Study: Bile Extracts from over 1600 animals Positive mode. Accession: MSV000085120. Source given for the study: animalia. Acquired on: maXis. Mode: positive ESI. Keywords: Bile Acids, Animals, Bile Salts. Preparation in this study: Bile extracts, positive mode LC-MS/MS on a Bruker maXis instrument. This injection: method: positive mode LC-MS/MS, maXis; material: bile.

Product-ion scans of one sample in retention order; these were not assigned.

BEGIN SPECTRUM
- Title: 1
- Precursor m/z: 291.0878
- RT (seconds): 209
#m/e	norm. int.
99.0150	2
135.0799	2
139.0471	9
140.0488	6
163.0338	2
169.0803	3
190.0308	4
192.0424	3
197.0804	4
208.0765	3
209.1001	3
227.0773	3
229.0592	2
236.0417	3
236.1110	4
245.0833	9
247.0776	3
253.1326	3
255.2113	2
291.0861	100
END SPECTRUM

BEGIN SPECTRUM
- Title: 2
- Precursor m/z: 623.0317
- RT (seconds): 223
#m/e	norm. int.
269.9359	4
289.9406	11
290.9262	6
329.9576	6
331.9527	10
351.9608	8
353.9575	6
393.9691	20
411.9850	4
413.9786	16
415.9709	13
455.9859	20
457.9850	7
475.9933	27
477.9875	40
478.9879	6
540.0054	100
541.0067	12
557.9405	5
558.0133	31
559.0234	6
623.0325	90
END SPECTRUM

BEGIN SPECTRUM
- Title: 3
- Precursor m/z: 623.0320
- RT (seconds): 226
#m/e	norm. int.
289.9428	7
290.0032	4
290.9255	4
291.9398	5
329.9592	4
331.9536	12
351.9597	11
353.9544	5
393.9683	26
395.9608	5
413.9739	15
414.9716	4
415.9648	13
455.9869	22
457.9838	8
475.9955	22
477.9887	47
478.9850	4
540.0059	100
541.0083	11
558.0179	32
623.0312	91
END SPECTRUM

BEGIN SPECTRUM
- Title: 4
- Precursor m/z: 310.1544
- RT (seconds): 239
#m/e	norm. int.
125.0090	87
126.0126	23
127.0090	37
156.0910	13
163.0283	50
183.0769	14
184.0848	24
191.0582	100
192.0629	24
193.0521	14
197.1190	19
201.0443	23
207.0556	15
219.0548	36
220.0866	29
221.0516	19
232.0850	43
234.0834	21
237.0648	39
250.0962	50
252.0950	17
292.1431	27
END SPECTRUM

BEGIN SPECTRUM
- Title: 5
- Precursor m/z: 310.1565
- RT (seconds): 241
#m/e	norm. int.
125.0107	100
127.0079	16
138.9836	12
151.0255	9
152.0234	11
156.0894	15
163.0278	24
177.0437	9
179.0406	8
184.0839	16
191.0575	82
192.0651	18
193.0567	31
219.0561	41
220.0871	11
221.0497	12
222.0812	11
232.0859	29
237.0612	22
239.0594	16
250.0979	24
252.0986	15
END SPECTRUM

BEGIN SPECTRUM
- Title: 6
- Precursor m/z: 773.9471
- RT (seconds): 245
#m/e	norm. int.
208.0607	21
337.2504	23
338.2547	6
462.2653	100
463.2684	29
464.2678	9
480.2754	16
481.2798	5
498.2868	23
499.2903	8
500.2890	3
516.2975	42
517.2997	13
518.2978	4
END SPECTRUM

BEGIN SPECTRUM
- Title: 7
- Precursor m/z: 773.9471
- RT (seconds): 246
#m/e	norm. int.
208.0613	21
337.2502	24
338.2538	7
462.2656	100
463.2697	30
464.2664	9
480.2768	15
481.2813	5
498.2863	23
499.2910	7
500.2878	2
516.2977	40
517.3006	12
518.2981	4
END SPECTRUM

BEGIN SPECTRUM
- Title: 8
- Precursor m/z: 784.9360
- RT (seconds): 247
#m/e	norm. int.
147.9983	6
208.0613	18
337.2509	21
338.2536	5
413.2651	9
431.2712	9
462.2660	86
463.2692	28
464.2658	9
480.2784	12
481.2828	5
484.2491	5
498.2840	19
499.2843	5
502.2571	7
516.2991	35
517.3012	10
520.2686	18
521.2717	7
538.2793	100
539.2844	30
540.2803	10
END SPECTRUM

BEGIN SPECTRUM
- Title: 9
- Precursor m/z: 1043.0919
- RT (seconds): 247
#m/e	norm. int.
337.2544	4
462.2639	34
463.2687	12
464.2585	4
480.2790	15
481.2862	4
498.2881	23
499.2863	6
516.2974	72
517.3030	19
518.2976	7
520.2671	7
521.2792	3
532.2981	2
538.2809	100
539.2849	32
540.2804	11
541.2701	2
663.2930	3
1031.5948	20
1032.5990	14
1033.5973	7
END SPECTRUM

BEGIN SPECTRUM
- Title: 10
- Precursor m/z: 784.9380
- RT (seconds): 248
#m/e	norm. int.
148.0009	7
208.0600	19
337.2498	21
338.2551	6
413.2634	10
431.2751	8
462.2656	82
463.2680	24
464.2708	8
480.2732	12
481.2708	6
498.2844	16
499.2969	5
502.2574	10
516.2980	32
517.3002	10
518.2994	4
520.2699	16
521.2699	6
538.2799	100
539.2817	28
540.2845	10
END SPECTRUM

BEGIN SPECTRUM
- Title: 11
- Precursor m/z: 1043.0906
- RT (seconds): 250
#m/e	norm. int.
337.2532	5
462.2664	32
463.2691	10
464.2720	3
480.2766	12
481.2831	5
498.2849	23
499.2923	9
516.2980	68
517.3002	22
518.2955	6
520.2706	7
538.2787	100
539.2824	34
540.2864	10
541.2830	3
641.3113	5
928.5541	2
1031.5967	21
1032.6014	16
1033.5864	6
1034.5957	3
END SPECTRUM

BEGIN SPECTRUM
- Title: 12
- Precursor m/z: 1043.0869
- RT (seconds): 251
#m/e	norm. int.
208.0631	3
337.2523	4
462.2665	36
463.2694	10
464.2683	4
480.2758	13
481.2770	4
498.2870	23
499.2895	8
516.2991	68
517.3001	19
518.3026	6
520.2762	7
538.2807	100
539.2836	29
540.2803	11
928.5689	3
929.5738	3
1031.5970	18
1032.5984	12
1033.5953	6
1034.5948	3
END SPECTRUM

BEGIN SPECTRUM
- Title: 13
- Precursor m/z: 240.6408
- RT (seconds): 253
#m/e	norm. int.
105.0657	7
107.0822	15
108.0050	22
119.0784	11
126.0170	100
127.0115	13
131.0796	11
135.1112	8
147.1155	18
157.0960	12
159.1134	27
161.1267	15
172.1256	7
173.1023	9
173.1284	14
175.1407	7
185.1121	10
185.1296	8
197.1301	9
199.1424	12
208.0607	10
213.1624	11
END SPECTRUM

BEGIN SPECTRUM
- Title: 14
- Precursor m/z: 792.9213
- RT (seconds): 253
#m/e	norm. int.
208.0589	29
337.2513	30
338.2531	11
462.2632	100
463.2703	30
464.2678	11
480.2744	10
481.2775	5
498.2279	3
498.2832	19
499.2909	5
500.2118	16
501.2188	6
516.2976	17
518.1958	6
518.2313	7
519.2283	4
520.2552	5
536.2292	4
538.2895	12
539.2903	4
560.2645	8
END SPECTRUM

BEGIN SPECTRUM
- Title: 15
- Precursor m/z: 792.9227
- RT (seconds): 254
#m/e	norm. int.
126.0155	4
208.0613	29
337.2524	30
338.2526	8
413.2695	4
431.2704	4
462.2650	100
463.2704	29
464.2632	11
480.2681	11
481.2815	4
498.2865	16
499.2946	4
500.2150	13
501.2210	5
516.2982	20
517.3025	7
518.2299	11
536.2294	6
538.2806	17
539.2830	6
560.2659	9
END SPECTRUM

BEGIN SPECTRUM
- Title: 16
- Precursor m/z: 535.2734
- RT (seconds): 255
#m/e	norm. int.
126.0165	14
148.0009	64
208.0611	71
213.1620	7
227.1382	8
319.2371	8
337.2504	61
338.2479	15
395.2537	11
413.2649	53
431.2737	29
462.2650	100
463.2694	37
464.2579	11
484.1776	7
484.2490	53
500.2113	46
501.2221	14
502.2585	40
518.2200	35
519.2234	10
520.2701	25
END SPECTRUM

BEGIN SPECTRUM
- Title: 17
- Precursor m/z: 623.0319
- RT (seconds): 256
#m/e	norm. int.
269.9339	4
287.9445	5
289.9406	7
290.9293	5
291.9334	5
329.9585	4
331.9527	13
351.9596	9
353.9552	5
393.9714	23
395.9670	5
413.9742	14
415.9721	14
455.9838	17
457.9822	8
475.9926	23
477.9893	35
478.9876	4
540.0057	100
541.0076	13
558.0157	33
623.0319	85
END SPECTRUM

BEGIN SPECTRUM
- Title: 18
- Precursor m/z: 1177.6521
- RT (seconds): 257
#m/e	norm. int.
208.0593	7
337.2502	19
338.2556	2
462.2664	100
463.2666	22
464.1609	3
464.2754	19
465.2805	4
466.2802	2
480.2779	20
481.2808	5
482.2887	5
483.2949	2
498.2834	22
499.2919	13
500.2939	3
516.2961	57
517.3026	15
518.2843	6
519.3118	2
1015.5942	4
1016.5927	2
END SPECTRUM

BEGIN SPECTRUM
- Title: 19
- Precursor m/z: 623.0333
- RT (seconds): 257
#m/e	norm. int.
287.9468	6
289.9396	8
290.9230	5
291.9379	6
311.9490	5
329.9549	6
331.9535	13
351.9594	10
353.9532	5
393.9705	26
413.9773	18
415.9725	13
455.9860	24
457.9838	7
475.9924	23
477.9888	41
478.9809	6
540.0059	100
541.0088	13
558.0162	35
559.0189	5
623.0325	94
END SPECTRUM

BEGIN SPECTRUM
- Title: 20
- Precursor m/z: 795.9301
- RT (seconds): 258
#m/e	norm. int.
148.0009	6
208.0630	31
209.0654	6
337.2444	25
338.2540	9
462.1929	9
462.2627	100
463.2710	37
464.2730	9
480.2766	14
498.2906	12
500.2163	10
516.2948	28
517.2981	10
518.2207	6
520.2713	15
538.2809	52
539.2914	18
540.2795	8
560.2610	31
561.2713	12
562.2660	7
END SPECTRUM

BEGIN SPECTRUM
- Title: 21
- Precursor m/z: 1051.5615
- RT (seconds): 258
#m/e	norm. int.
337.2479	7
462.2688	36
463.2674	16
464.2743	5
480.2752	19
481.2748	6
498.2915	22
499.2940	8
516.2972	57
517.3009	23
518.2635	5
518.3044	7
520.2717	11
538.2797	100
539.2835	27
540.2672	8
560.2668	7
574.3441	9
928.5527	4
1031.5782	8
1032.6117	4
1033.5154	5
END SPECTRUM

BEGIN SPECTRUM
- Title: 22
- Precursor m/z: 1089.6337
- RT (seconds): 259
#m/e	norm. int.
238.0688	20
255.2090	24
271.1933	16
337.2564	14
395.2921	18
413.3004	15
462.2674	100
463.2730	29
480.2784	31
498.2835	35
502.2903	52
503.3006	19
516.2996	78
517.3060	22
520.3022	48
521.3075	17
538.3185	41
539.3138	18
556.3299	67
557.3261	26
574.3408	80
575.3469	36
END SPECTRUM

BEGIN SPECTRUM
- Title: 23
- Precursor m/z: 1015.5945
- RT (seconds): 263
#m/e	norm. int.
208.0605	16
337.2507	20
338.2523	5
462.2661	100
463.2684	30
464.2798	74
465.2827	21
466.2815	8
480.2774	17
481.2800	5
482.2914	11
483.2930	4
498.2862	25
499.2846	8
500.2886	4
504.2775	6
505.2769	3
516.2959	37
517.2994	13
518.3052	3
522.2865	16
523.2828	7
END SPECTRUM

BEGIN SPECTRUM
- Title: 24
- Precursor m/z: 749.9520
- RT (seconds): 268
#m/e	norm. int.
339.2667	4
464.2810	100
465.2849	31
466.2818	9
482.2934	12
483.2973	4
500.3012	2
END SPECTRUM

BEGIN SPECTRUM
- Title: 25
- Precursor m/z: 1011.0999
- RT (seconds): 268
#m/e	norm. int.
462.2630	17
463.2648	5
464.2804	100
465.2860	31
466.2794	8
480.2704	6
482.2926	44
483.2964	12
484.2941	5
498.2871	10
500.3026	17
501.3026	5
504.2689	9
505.2766	3
516.2963	31
517.2990	7
522.2849	94
523.2874	25
524.2866	11
999.5974	10
1000.6091	7
1001.6063	3
END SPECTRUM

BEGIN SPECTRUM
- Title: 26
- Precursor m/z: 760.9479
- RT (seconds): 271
#m/e	norm. int.
147.9991	3
337.2381	2
339.2665	4
462.2669	5
464.2803	100
465.2846	34
466.2827	12
467.2823	2
482.2886	12
483.2942	4
486.2657	24
487.2696	7
488.2737	3
500.3116	2
504.1934	3
504.2742	28
505.2763	8
506.2764	2
516.2834	2
522.2841	64
523.2877	16
524.2890	5
END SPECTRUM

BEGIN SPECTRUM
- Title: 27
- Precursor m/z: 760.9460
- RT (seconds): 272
#m/e	norm. int.
148.0010	4
208.0623	3
339.2673	4
462.2668	5
464.2810	100
465.2829	29
466.2851	13
467.2839	2
482.2898	15
483.2889	4
486.2664	25
487.2683	6
488.2710	2
500.3107	2
504.1956	3
504.2755	29
505.2703	9
506.2569	2
522.2822	58
523.2876	17
524.2865	6
END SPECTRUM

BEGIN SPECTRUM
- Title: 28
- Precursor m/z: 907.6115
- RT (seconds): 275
#m/e	norm. int.
100.0709	8
227.1711	2
319.2375	5
337.2534	28
338.2520	10
354.1717	5
354.2776	100
355.2202	2
355.2792	35
356.2851	4
372.2867	34
373.2846	15
390.2948	3
408.3113	43
409.2382	4
409.3194	10
464.2854	16
465.2788	5
END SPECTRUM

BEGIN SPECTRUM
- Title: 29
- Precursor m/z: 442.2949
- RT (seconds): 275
#m/e	norm. int.
97.0764	5
105.0667	3
114.0864	4
115.0930	2
116.1009	4
135.0964	2
143.1009	2
144.1110	2
151.0745	2
164.0692	2
202.0921	2
208.1308	5
209.1354	3
227.1187	2
251.1378	2
300.1908	6
332.2169	2
334.1331	2
350.2282	56
351.2321	21
352.2308	3
442.2934	100
END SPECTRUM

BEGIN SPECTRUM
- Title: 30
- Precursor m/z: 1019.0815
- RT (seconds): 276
#m/e	norm. int.
462.2653	27
463.2730	6
464.2797	100
465.2864	28
466.2820	10
480.2710	8
482.2917	42
483.2953	17
498.2920	13
499.2958	4
500.3001	14
501.3082	4
504.2752	8
516.3001	35
517.3025	16
518.3006	6
522.2853	63
523.2917	19
524.2862	6
544.2684	4
1000.6057	5
1001.5262	5
END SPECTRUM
